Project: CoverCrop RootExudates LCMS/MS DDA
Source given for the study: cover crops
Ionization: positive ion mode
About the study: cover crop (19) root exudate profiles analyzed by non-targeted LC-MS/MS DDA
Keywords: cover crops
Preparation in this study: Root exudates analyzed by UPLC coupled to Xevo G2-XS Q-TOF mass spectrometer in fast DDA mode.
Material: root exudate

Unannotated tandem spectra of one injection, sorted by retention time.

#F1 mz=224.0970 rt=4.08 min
peak 70.031 409
peak 82.032 141
peak 95.010 163
peak 96.047 301
peak 96.056 236
peak 97.949 135
peak 97.970 662
peak 124.040 1000
peak 124.895 161
peak 160.112 126
peak 178.123 481
peak 180.070 377
peak 188.111 278
peak 206.118 377

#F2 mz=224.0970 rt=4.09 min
peak 79.023 159
peak 96.047 185
peak 96.938 142
peak 97.969 384
peak 124.040 1000
peak 147.008 153
peak 150.132 174
peak 160.115 197
peak 165.017 219
peak 169.088 132
peak 178.120 237
peak 178.129 193
peak 179.088 168
peak 206.118 627

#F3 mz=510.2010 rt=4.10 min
peak 105.036 95
peak 163.039 183
peak 163.049 146
peak 189.067 162
peak 234.049 123
peak 246.074 1000
peak 247.080 138
peak 394.124 160
peak 422.150 111
peak 439.141 175
peak 492.217 444
peak 492.322 186
peak 493.194 625
peak 494.207 310

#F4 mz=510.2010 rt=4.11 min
peak 163.037 308
peak 177.058 789
peak 246.070 563
peak 246.080 514
peak 247.082 465
peak 271.033 232
peak 365.150 201
peak 375.175 358
peak 411.155 185
peak 423.118 201
peak 439.148 308
peak 492.215 344
peak 493.200 1000
peak 493.218 337

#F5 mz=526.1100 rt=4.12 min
peak 115.047 153
peak 138.065 248
peak 210.079 145
peak 214.047 172
peak 226.073 149
peak 257.087 164
peak 271.096 149
peak 311.117 160
peak 330.196 172
peak 358.089 1000
peak 361.159 149
peak 379.120 233
peak 472.062 179
peak 516.302 191

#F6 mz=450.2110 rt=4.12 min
peak 149.024 163
peak 169.131 113
peak 186.161 268
peak 189.072 115
peak 207.003 295
peak 265.083 628
peak 265.104 276
peak 288.136 121
peak 336.155 127
peak 338.180 132
peak 432.183 146
peak 433.227 146
peak 442.315 155
peak 450.205 1000

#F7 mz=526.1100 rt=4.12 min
peak 140.146 246
peak 214.052 720
peak 215.077 340
peak 226.076 352
peak 230.084 318
peak 358.084 803
peak 358.099 1000
peak 363.135 312
peak 365.096 335
peak 394.702 374
peak 404.195 391
peak 446.260 234
peak 482.161 262
peak 509.183 354

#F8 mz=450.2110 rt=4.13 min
peak 112.109 172
peak 147.053 164
peak 179.045 189
peak 186.157 262
peak 188.039 197
peak 265.083 373
peak 288.052 254
peak 288.112 209
peak 306.044 201
peak 330.120 238
peak 351.186 312
peak 355.070 172
peak 433.178 216
peak 450.210 1000

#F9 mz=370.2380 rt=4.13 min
peak 114.089 383
peak 114.097 259
peak 271.084 329
peak 272.070 343
peak 275.216 725
peak 293.229 268
peak 305.224 411
peak 306.266 338
peak 317.224 875
peak 323.269 329
peak 335.232 1000
peak 353.029 892
peak 353.166 300
peak 353.256 290

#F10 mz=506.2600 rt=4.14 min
peak 133.084 357
peak 195.055 293
peak 249.123 393
peak 251.093 286
peak 303.061 293
peak 327.128 636
peak 330.110 293
peak 351.007 314
peak 363.075 314
peak 399.091 593
peak 407.125 550
peak 407.297 1000
peak 435.125 728
peak 453.157 350

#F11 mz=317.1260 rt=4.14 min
peak 91.062 183
peak 123.090 143
peak 132.076 137
peak 152.109 162
peak 163.032 137
peak 164.082 162
peak 177.062 186
peak 177.071 140
peak 187.078 198
peak 218.036 244
peak 227.087 156
peak 236.039 180
peak 245.136 1000
peak 259.151 379

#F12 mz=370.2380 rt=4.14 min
peak 247.972 303
peak 249.168 370
peak 253.048 469
peak 292.072 441
peak 292.238 441
peak 307.072 990
peak 317.218 757
peak 317.249 469
peak 334.250 280
peak 335.243 398
peak 352.260 270
peak 353.027 1000
peak 353.078 623
peak 353.093 325
